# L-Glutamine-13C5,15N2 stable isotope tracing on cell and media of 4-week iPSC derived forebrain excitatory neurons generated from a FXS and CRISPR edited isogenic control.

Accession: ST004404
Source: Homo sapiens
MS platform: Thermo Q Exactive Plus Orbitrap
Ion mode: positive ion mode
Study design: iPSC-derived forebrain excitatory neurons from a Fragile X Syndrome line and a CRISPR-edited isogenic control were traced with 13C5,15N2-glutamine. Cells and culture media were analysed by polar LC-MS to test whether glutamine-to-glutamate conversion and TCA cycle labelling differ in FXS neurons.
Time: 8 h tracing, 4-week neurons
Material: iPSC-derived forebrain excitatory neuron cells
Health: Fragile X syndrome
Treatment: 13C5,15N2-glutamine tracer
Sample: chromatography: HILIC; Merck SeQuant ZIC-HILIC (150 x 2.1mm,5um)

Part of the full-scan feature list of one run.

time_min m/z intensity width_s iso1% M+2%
4.37 402.126 3.6e5 24 - -
4.37 313.129 2.0e5 17 - -
4.37 189.066 1.9e5 13 - -
4.37 91.054 1.5e5 20 - -
4.37 503.194 1.3e5 26 - -
4.37 212.055 1.0e5 17 - -
4.37 484.139 8.9e4 22 - -
4.37 501.132 7.6e4 9 - -
4.37 531.407 7.5e4 17 - -
4.37 514.144 7.0e4 11 - -
4.37 265.023 6.5e4 10 - -
4.37 154.134 5.4e4 23 - -
4.37 215.103 4.8e4 12 - -
4.37 383.101 4.7e4 7 - -
4.39 166.050 6.3e5 13 - -
4.39 159.077 5.0e5 13 - -
4.39 220.127 2.5e5 17 - -
4.39 261.135 2.4e5 22 - -
4.39 148.039 2.3e5 10 - -
4.39 482.215 1.7e5 24 - -
4.39 288.098 1.2e5 23 - -
4.39 526.233 1.1e5 14 - -
4.39 622.165 9.9e4 19 - -
4.39 287.114 9.7e4 22 - -
4.39 232.108 8.1e4 22 - -
4.39 516.212 7.9e4 14 - -
4.39 625.160 7.7e4 26 - -
4.39 289.025 6.7e4 16 - -
4.42 440.149 7.6e5 29 22 -
4.42 221.116 1.9e5 19 - -
4.42 305.143 1.9e5 22 - -
4.42 204.134 1.1e5 10 - -
4.42 83.086 9.1e4 65 - -
4.42 167.154 9.0e4 66 - -
4.42 132.066 8.5e4 29 - -
4.42 226.108 7.7e4 16 - -
4.42 171.153 6.7e4 17 - -
4.42 113.091 5.4e4 13 - -
4.44 184.097 7.1e5 23 11 -
4.44 88.113 4.0e5 59 - -
4.44 324.092 2.0e5 17 - -
4.44 246.099 1.8e5 20 - -
4.44 462.130 1.7e5 23 - -
4.44 369.149 1.4e5 26 - -
4.44 246.114 1.3e5 20 - -
4.44 432.112 1.0e5 17 - -
4.44 647.142 9.7e4 26 - -
4.44 258.074 8.4e4 19 - -
4.44 134.118 8.4e4 63 - -
4.44 367.098 8.3e4 19 - -
4.44 292.139 7.9e4 17 - -
4.44 247.091 7.6e4 13 - -
4.44 265.176 7.3e4 11 - -
4.44 284.961 7.0e4 9 - -
4.44 259.119 6.2e4 16 - -
4.44 98.024 6.1e4 14 - -
4.44 129.074 5.4e4 22 - -
4.46 90.055 4.0e5 22 - -
4.46 600.184 2.5e5 16 39 -
4.46 227.085 2.1e5 20 - -
4.46 151.098 1.8e5 24 - -
4.46 257.041 1.5e5 23 - -
4.46 252.090 1.5e5 22 - -
4.46 312.105 1.4e5 20 - -
4.46 708.511 9.3e4 89 - -
4.46 178.098 8.3e4 14 - -
4.46 228.123 7.9e4 42 - -
4.46 175.108 6.3e4 11 - -
4.46 271.129 5.2e4 19 - -
4.49 126.066 6.3e5 16 - -
4.49 328.155 2.4e5 17 - -
4.49 372.103 1.5e5 34 - -
4.49 220.104 1.3e5 20 - -
4.49 160.097 1.2e5 34 - -
4.49 724.211 9.2e4 16 - -
4.49 187.144 8.3e4 13 - -
4.49 425.214 8.2e4 10 - -
4.49 328.171 7.3e4 14 - -
4.49 328.079 7.1e4 14 - -
4.49 561.209 7.1e4 19 - -
4.49 180.113 6.6e4 27 - -
4.49 84.064 6.2e4 13 - -
4.49 244.118 6.0e4 13 - -
4.51 549.248 1.7e5 20 42 -
4.51 585.259 1.5e5 14 35 -
4.51 82.034 1.0e5 20 - -
4.51 191.180 8.3e4 36 - -
4.51 178.108 8.0e4 49 - -
4.51 172.170 6.2e4 11 - -
4.53 96.081 5.9e5 93 - -
4.53 113.071 5.1e5 57 - -
4.53 264.123 2.1e5 20 - -
4.53 105.045 1.6e5 53 - -
4.53 282.133 1.4e5 19 - -
4.53 219.077 1.3e5 19 - -
4.53 173.092 9.7e4 33 - -
4.53 109.040 9.6e4 11 - -
4.53 555.236 8.6e4 19 - -
4.53 130.065 8.4e4 7 - -
4.53 175.087 7.2e4 10 - -
4.53 135.117 5.7e4 7 - -
4.56 146.118 5.9e5 23 - -
4.56 192.052 2.3e5 14 - -
4.56 539.227 2.2e5 24 - -
4.56 290.153 1.1e5 14 - -
4.56 162.076 9.5e4 69 - -
4.56 398.174 7.2e4 11 - -
4.56 176.107 5.9e4 10 - -
4.58 144.982 4.5e5 257 - -
4.58 366.095 4.2e5 24 - -
4.58 110.060 2.4e5 14 - -
4.58 353.094 2.4e5 19 - -
4.58 428.275 2.0e5 59 - -
4.58 328.123 1.9e5 14 - -
4.58 416.373 1.9e5 46 - -
4.58 88.278 9.2e4 20 - -
4.58 156.066 8.2e4 39 - -
4.58 250.129 7.0e4 16 - -
4.58 339.264 6.8e4 13 - -
4.58 128.090 6.7e4 17 - -
4.61 397.080 2.2e5 24 - -
4.61 353.098 2.0e5 10 - -
4.61 727.206 1.2e5 13 - -
4.61 137.046 1.1e5 11 - -
4.61 213.160 8.4e4 7 - -
4.61 190.050 7.9e4 7 - -
4.61 195.088 7.7e4 13 - -
4.61 201.160 7.2e4 58 - -
4.61 413.054 6.6e4 9 - -
4.63 74.061 7.7e5 14 - -
4.63 115.087 6.0e5 56 - -
4.63 128.071 5.4e5 60 - -
4.63 311.123 2.0e5 17 - -
4.63 274.107 2.0e5 10 - -
4.63 144.928 5.9e4 11 - -
4.65 218.139 8.6e5 17 15 -
4.65 146.980 2.4e5 26 - -
4.65 159.149 1.3e5 78 - -
4.65 388.342 9.1e4 17 - -
4.65 162.039 6.8e4 16 - -
4.68 244.098 5.6e5 97 - -
4.68 331.109 3.6e5 14 - -
4.68 116.127 8.3e4 20 - -
4.70 258.170 5.9e5 13 - -
4.70 391.072 5.2e5 20 - -
4.70 510.168 2.3e5 10 - -
4.70 210.050 2.0e5 7 - -
4.70 128.053 1.5e5 23 - -
4.70 208.097 9.9e4 7 - -
4.73 131.049 9.1e5 6 - -
4.73 209.096 7.4e5 11 - -
4.73 355.122 7.4e5 26 - -
4.73 182.081 5.2e5 9 - -
4.73 136.076 4.1e5 43 - -
4.73 114.038 3.4e5 21 - -
4.73 332.111 2.2e5 13 - -
4.75 488.186 5.5e5 20 - -
4.75 347.082 1.5e5 16 - -
4.75 687.215 1.5e5 11 - -
4.77 121.078 6.0e5 9 - -
4.77 117.103 3.8e5 18 - -
4.77 132.081 2.2e5 13 - -
4.77 174.059 1.5e5 24 - -
4.80 387.195 7.6e5 10 - -
4.80 505.243 7.3e5 24 - -
4.80 119.073 4.2e5 11 - -
4.80 158.081 3.4e5 13 - -
4.80 276.158 3.2e5 10 - -
4.80 94.066 2.6e5 9 - -
4.80 345.087 2.1e5 19 - -
4.82 86.097 7.6e5 13 - -
4.82 262.108 6.1e5 24 - -
4.82 102.047 4.7e5 11 - -
4.82 105.070 4.2e5 13 - -
4.82 174.113 3.9e5 31 - -
4.82 109.076 3.6e5 11 - -
4.82 516.265 1.5e5 11 - -
4.84 148.076 5.9e5 13 - -
4.84 161.108 5.6e5 13 - -
4.84 398.129 5.2e5 18 - -
4.84 106.065 2.6e5 8 - -
4.87 120.087 5.8e5 16 - -
4.87 121.065 3.8e5 13 - -
4.87 192.102 3.6e5 13 - -
4.87 176.092 2.2e5 27 - -
4.87 73.234 2.2e5 6 - -
4.87 139.018 2.0e5 105 - -
4.89 276.128 9.3e5 20 - -
4.89 166.096 8.5e5 14 - -
4.89 515.264 7.5e5 17 - -
4.89 276.159 6.7e5 17 - -
4.89 120.095 4.5e5 10 - -
4.89 77.039 3.8e5 11 - -
4.89 208.116 3.7e5 14 - -
4.89 294.206 3.6e5 21 - -
4.89 166.155 2.9e5 14 - -
4.89 214.099 2.0e5 28 - -
4.89 129.139 1.6e5 26 - -
4.91 330.021 6.4e5 13 - -
4.91 166.074 6.0e5 16 - -
